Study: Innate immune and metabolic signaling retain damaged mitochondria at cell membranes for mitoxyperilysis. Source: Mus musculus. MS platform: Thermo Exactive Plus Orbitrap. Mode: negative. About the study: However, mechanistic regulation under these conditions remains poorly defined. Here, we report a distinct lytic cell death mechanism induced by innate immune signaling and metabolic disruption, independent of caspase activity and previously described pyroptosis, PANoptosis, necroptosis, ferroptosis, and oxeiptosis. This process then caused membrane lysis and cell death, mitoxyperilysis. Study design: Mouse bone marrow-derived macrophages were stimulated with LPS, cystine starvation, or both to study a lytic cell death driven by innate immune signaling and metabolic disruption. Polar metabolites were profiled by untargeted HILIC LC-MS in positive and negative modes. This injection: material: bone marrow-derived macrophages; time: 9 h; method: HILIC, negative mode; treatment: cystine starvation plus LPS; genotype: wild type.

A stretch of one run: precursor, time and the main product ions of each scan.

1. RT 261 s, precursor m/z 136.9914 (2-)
strong (>30%): 79.957 136.991
medium (5-30%): 64.970 93.035
weak (<5%): 50.956 53.032 59.013 62.942 63.198 73.029 74.613 87.036 89.540 91.043 91.633 94.240 96.789 103.826 103.874 104.086 113.354 123.708 129.180

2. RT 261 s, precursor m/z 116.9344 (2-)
strong (>30%): 116.934
medium (5-30%): 99.926
weak (<5%): 73.029

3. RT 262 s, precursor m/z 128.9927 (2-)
strong (>30%): 85.029 128.993
medium (5-30%): 57.859 68.937 79.282 79.553 115.069 124.767 140.765 144.563
weak (<5%): 54.539 60.710 68.231 100.410

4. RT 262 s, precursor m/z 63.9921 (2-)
strong (>30%): 63.992

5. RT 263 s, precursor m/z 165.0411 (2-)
strong (>30%): 92.027 93.034 136.017 137.024 149.010

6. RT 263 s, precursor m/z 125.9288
strong (>30%): 125.929
weak (<5%): 54.045 83.045 99.025

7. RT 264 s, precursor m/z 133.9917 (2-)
strong (>30%): 80.965 133.992
medium (5-30%): 91.632

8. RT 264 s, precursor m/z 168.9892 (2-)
strong (>30%): 168.990
medium (5-30%): 51.911 125.092 125.097 154.350 158.092

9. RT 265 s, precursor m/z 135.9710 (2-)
strong (>30%): 135.971
medium (5-30%): 80.965
weak (<5%): 82.961 91.634 92.027 105.960 109.942

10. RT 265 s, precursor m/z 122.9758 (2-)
strong (>30%): 79.957 94.981 122.976
weak (<5%): 59.013

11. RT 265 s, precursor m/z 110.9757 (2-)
strong (>30%): 110.976
medium (5-30%): 79.957
weak (<5%): 80.965 95.952

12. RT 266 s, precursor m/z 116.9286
strong (>30%): 116.929
medium (5-30%): 99.926

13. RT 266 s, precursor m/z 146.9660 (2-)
strong (>30%): 61.988
weak (<5%): 146.966

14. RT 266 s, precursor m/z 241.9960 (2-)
strong (>30%): 203.965 218.976 252.021
medium (5-30%): 79.957 140.004 197.987 208.008 219.979 237.021 241.996 253.025
weak (<5%): 50.518 54.570 54.918 57.761 61.595 66.234 91.226 92.518 93.881 99.033 108.572 113.447 119.160 132.845 133.389 133.812 142.738 145.886 293.213 295.312 299.465 323.359 377.280 456.635 464.577

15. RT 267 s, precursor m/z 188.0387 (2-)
strong (>30%): 188.039
medium (5-30%): 79.957 80.965 106.981
weak (<5%): 51.684 52.617 52.857 54.062 64.004 64.639 71.794 75.154 75.403 95.611 116.229 129.127 132.893 143.898 208.660

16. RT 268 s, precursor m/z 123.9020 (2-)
strong (>30%): 123.902
weak (<5%): 50.795 50.841 57.921 59.800 66.393 74.486 79.957 95.976 95.984 131.469

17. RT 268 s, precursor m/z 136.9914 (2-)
strong (>30%): 79.957 93.035 136.991
weak (<5%): 50.760 51.036 56.446 57.326 64.970 75.176 91.436 95.050 131.035 133.232 148.533

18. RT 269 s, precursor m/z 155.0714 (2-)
strong (>30%): 95.050 113.061 155.071
medium (5-30%): 81.953 91.634 96.960 111.045 122.956 127.077 137.061 149.458
weak (<5%): 52.610 56.542 56.621 58.725 59.013 59.130 65.152 72.198 76.218 79.230 83.958 95.026 113.435 157.144

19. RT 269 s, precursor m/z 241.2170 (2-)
strong (>30%): 241.217
weak (<5%): 54.079 54.491 54.803 55.432 56.918 60.174 61.344 63.790 64.163 74.056 79.957 84.410 89.317 91.741 102.332 112.401 115.900 153.916 218.977 225.025

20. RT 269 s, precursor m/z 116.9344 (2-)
strong (>30%): 116.934
medium (5-30%): 99.926
weak (<5%): 73.029

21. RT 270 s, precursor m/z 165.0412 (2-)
strong (>30%): 137.024 149.010 165.041
medium (5-30%): 92.027 93.034 136.017
weak (<5%): 74.990 91.022 93.001

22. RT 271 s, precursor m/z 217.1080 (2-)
strong (>30%): 131.035 137.024 217.108
medium (5-30%): 87.045 141.056 159.066
weak (<5%): 85.066

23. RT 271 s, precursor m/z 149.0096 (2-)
strong (>30%): 149.010
medium (5-30%): 92.027 120.022
weak (<5%): 51.839 53.029 54.463 57.795 59.247 60.741 60.974 65.616 66.564 66.976 68.980 70.227 73.150 73.745 76.961 78.908 79.235 91.633 93.035 107.708 108.022 114.937 121.811 123.151 128.631 169.404

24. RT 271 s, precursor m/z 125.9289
strong (>30%): 125.929
weak (<5%): 56.005 71.960

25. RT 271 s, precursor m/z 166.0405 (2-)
strong (>30%): 138.028 150.009 166.040
medium (5-30%): 93.030 94.038 137.020 149.010
weak (<5%): 74.990 76.589 82.371 93.034 94.400 96.083 97.275 97.324 118.560 127.131 137.024 150.439 173.952

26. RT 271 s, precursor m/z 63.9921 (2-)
strong (>30%): 63.992
weak (<5%): 63.962

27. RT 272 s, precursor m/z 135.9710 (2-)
strong (>30%): 135.971
medium (5-30%): 80.965
weak (<5%): 105.960 109.942

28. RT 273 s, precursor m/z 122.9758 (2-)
strong (>30%): 79.957 94.981 122.976
weak (<5%): 64.970

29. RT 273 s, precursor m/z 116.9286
strong (>30%): 116.929
medium (5-30%): 99.926

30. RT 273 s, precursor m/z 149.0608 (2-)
strong (>30%): 149.061
weak (<5%): 91.632 92.027 93.035 114.936 120.022

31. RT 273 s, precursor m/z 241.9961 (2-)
strong (>30%): 203.965 218.976 237.022 252.021
medium (5-30%): 79.957 140.004 185.016 197.987 208.007 241.997
weak (<5%): 80.965 155.989 219.980 235.955 236.014

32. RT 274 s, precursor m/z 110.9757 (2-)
strong (>30%): 110.976
medium (5-30%): 79.957
weak (<5%): 52.539 58.477 64.220 66.288 67.867 69.565 75.802 80.040 80.965 95.935 95.952 98.171

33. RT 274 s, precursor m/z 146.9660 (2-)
strong (>30%): 61.988
weak (<5%): 91.633

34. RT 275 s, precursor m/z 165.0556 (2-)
strong (>30%): 149.010 165.056
medium (5-30%): 136.017 137.024
weak (<5%): 74.990 91.022 92.027 93.001 93.034

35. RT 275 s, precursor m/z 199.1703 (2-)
strong (>30%): 199.170
medium (5-30%): 170.986
weak (<5%): 96.960 125.988 126.996 169.978

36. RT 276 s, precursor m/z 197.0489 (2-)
strong (>30%): 197.049
medium (5-30%): 79.957 94.981
weak (<5%): 51.720 54.063 58.800 72.069 74.862 82.754 87.145 107.226 111.395 122.189 134.865 199.620 206.403

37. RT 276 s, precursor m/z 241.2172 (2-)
strong (>30%): 241.217
weak (<5%): 60.334 60.362 67.049 70.357 71.872 91.634 103.018 106.632 118.471 142.111 155.579 156.142 177.027 197.155 207.275 235.853 253.154 257.957

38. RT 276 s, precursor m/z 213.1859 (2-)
strong (>30%): 213.186
medium (5-30%): 57.034 91.634 96.960 111.045 169.087
weak (<5%): 50.841 52.171 54.724 58.611 63.588 64.929 68.112 70.116 70.686 73.637 76.525 78.682 81.034 85.457 86.232 94.974 107.087 144.794 154.633 159.551 169.160 186.653

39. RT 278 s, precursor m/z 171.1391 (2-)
strong (>30%): 171.139
weak (<5%): 53.327 57.049 57.894 59.169 63.523 69.668 71.475 72.711 79.957 89.166 91.631 91.634 92.988 98.542 119.774 121.176 128.270

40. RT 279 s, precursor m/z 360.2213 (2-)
strong (>30%): 360.222
weak (<5%): 79.957 80.428 106.981 109.905 119.194 124.007 134.677 138.006 169.687 210.289 240.896 286.677 347.601 367.349
